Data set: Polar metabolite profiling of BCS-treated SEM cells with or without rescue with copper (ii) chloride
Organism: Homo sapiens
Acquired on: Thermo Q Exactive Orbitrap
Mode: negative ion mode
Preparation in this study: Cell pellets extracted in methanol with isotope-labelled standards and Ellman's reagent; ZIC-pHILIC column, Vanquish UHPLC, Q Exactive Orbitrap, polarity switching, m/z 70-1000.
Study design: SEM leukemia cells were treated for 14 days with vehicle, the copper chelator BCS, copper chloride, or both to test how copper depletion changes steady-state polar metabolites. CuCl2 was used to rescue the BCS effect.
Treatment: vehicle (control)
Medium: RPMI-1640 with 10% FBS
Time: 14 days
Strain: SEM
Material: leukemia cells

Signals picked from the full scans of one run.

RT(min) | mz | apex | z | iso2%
5.78 | 394.912 | 2.1e7 | - | -
5.78 | 258.004 | 1.0e7 | - | -
5.78 | 257.938 | 2.4e6 | - | -
5.78 | 260.992 | 3.5e7 | - | -
5.78 | 151.981 | 1.2e7 | - | -
5.78 | 154.985 | 1.0e7 | - | -
5.78 | 123.999 | 9.4e6 | - | -
5.78 | 98.743 | 6.8e6 | - | -
5.78 | 234.969 | 4.1e6 | - | -
5.78 | 88.107 | 3.8e6 | - | -
5.78 | 228.008 | 2.6e6 | - | -
5.78 | 255.982 | 2.2e6 | - | -
5.78 | 398.807 | 2.2e6 | - | -
5.78 | 176.984 | 2.2e6 | - | -
5.81 | 306.985 | 5.6e8 | - | -
5.81 | 153.997 | 3.3e8 | 1 | -
5.81 | 350.976 | 1.6e8 | - | -
5.81 | 257.873 | 8.6e6 | - | -
5.81 | 198.002 | 4.2e6 | - | -
5.81 | 82.996 | 2.8e6 | - | -
5.83 | 394.897 | 6.9e6 | - | -
5.83 | 276.988 | 4.1e7 | - | -
5.83 | 398.958 | 8.6e6 | - | -
5.83 | 214.987 | 3.8e6 | - | -
5.83 | 154.996 | 2.3e6 | - | -
5.85 | 226.009 | 3.3e6 | - | -
5.86 | 122.991 | 5.7e7 | - | -
5.86 | 214.995 | 3.0e6 | - | -
5.86 | 232.986 | 2.9e6 | - | -
5.86 | 201.997 | 2.1e6 | - | -
5.88 | 173.007 | 2.1e6 | - | -
5.90 | 75.009 | 5.2e6 | - | -
5.93 | 395.166 | 4.0e6 | - | -
5.93 | 272.002 | 3.8e6 | - | -
5.93 | 258.088 | 3.6e6 | - | -
5.95 | 89.024 | 1.7e7 | - | -
5.98 | 94.981 | 3.7e6 | - | -
6.00 | 181.992 | 9.8e6 | 1 | -
6.00 | 138.002 | 6.6e6 | - | -
6.02 | 380.986 | 2.1e6 | - | -
6.03 | 167.005 | 3.0e6 | - | -
6.07 | 139.989 | 5.0e6 | - | -
6.07 | 137.105 | 4.2e6 | - | -
6.07 | 184.961 | 2.4e6 | - | -
6.10 | 130.087 | 6.0e6 | - | -
6.15 | 89.024 | 8.7e6 | 1 | -
6.15 | 812.924 | 2.1e6 | - | -
6.22 | 426.938 | 6.1e6 | 1 | 15
6.34 | 138.986 | 8.0e6 | - | -
6.54 | 758.971 | 1.7e7 | 1 | 19
6.71 | 138.002 | 4.1e6 | - | -
6.96 | 726.997 | 2.5e7 | 1 | -
6.96 | 111.009 | 2.0e6 | - | -
6.99 | 362.993 | 1.0e8 | 1 | -
6.99 | 275.013 | 8.4e7 | 1 | 4
6.99 | 217.020 | 5.0e6 | 1 | 4
7.00 | 245.015 | 7.4e6 | 1 | 5
7.00 | 269.039 | 3.7e6 | - | -
7.03 | 537.009 | 1.7e7 | 1 | 10
7.06 | 728.995 | 9.0e6 | 1 | 29
7.06 | 87.009 | 8.8e6 | 1 | -
7.06 | 111.009 | 7.5e6 | - | -
7.08 | 364.991 | 2.4e8 | 1 | 8
7.08 | 321.001 | 5.9e6 | 1 | 10
7.08 | 128.035 | 2.9e7 | 1 | -
7.08 | 119.035 | 6.9e6 | - | -
7.08 | 120.999 | 5.4e6 | - | -
7.08 | 165.996 | 3.1e6 | 1 | -
7.08 | 229.035 | 2.0e6 | - | -
7.08 | 203.037 | 2.0e6 | - | -
7.10 | 230.010 | 4.6e6 | 1 | -
7.11 | 173.009 | 1.1e8 | 1 | 1
7.11 | 147.030 | 2.8e7 | 1 | 1
7.11 | 274.000 | 1.6e7 | 1 | 9
7.11 | 75.009 | 1.1e7 | - | -
7.11 | 89.024 | 5.4e6 | - | -
7.11 | 129.019 | 5.0e6 | 1 | -
7.11 | 123.999 | 4.4e6 | 1 | -
7.11 | 335.062 | 3.8e6 | 1 | 4
7.11 | 172.025 | 3.2e6 | - | -
7.11 | 261.062 | 2.5e6 | 1 | -
7.11 | 241.021 | 2.3e6 | 1 | 6
7.11 | 607.034 | 2.0e6 | 1 | 13
7.11 | 293.051 | 2.0e6 | 1 | -
7.13 | 197.046 | 1.8e7 | 1 | -
7.13 | 241.035 | 1.5e7 | 1 | 1
7.13 | 161.009 | 7.2e6 | 1 | -
7.13 | 179.035 | 5.2e6 | 1 | -
7.13 | 223.025 | 4.8e6 | 1 | -
7.13 | 99.009 | 2.7e6 | - | -
7.13 | 151.040 | 2.2e6 | - | -
7.13 | 124.988 | 2.0e6 | - | -
7.15 | 483.078 | 4.0e6 | 1 | 4
7.16 | 126.905 | 2.5e6 | - | -
7.18 | 138.002 | 4.1e6 | - | -
7.18 | 367.007 | 4.0e6 | 1 | -
7.18 | 122.086 | 2.7e6 | - | -
7.18 | 233.030 | 2.4e6 | 1 | -
7.18 | 114.056 | 2.3e6 | - | -
7.18 | 116.072 | 2.1e6 | - | -
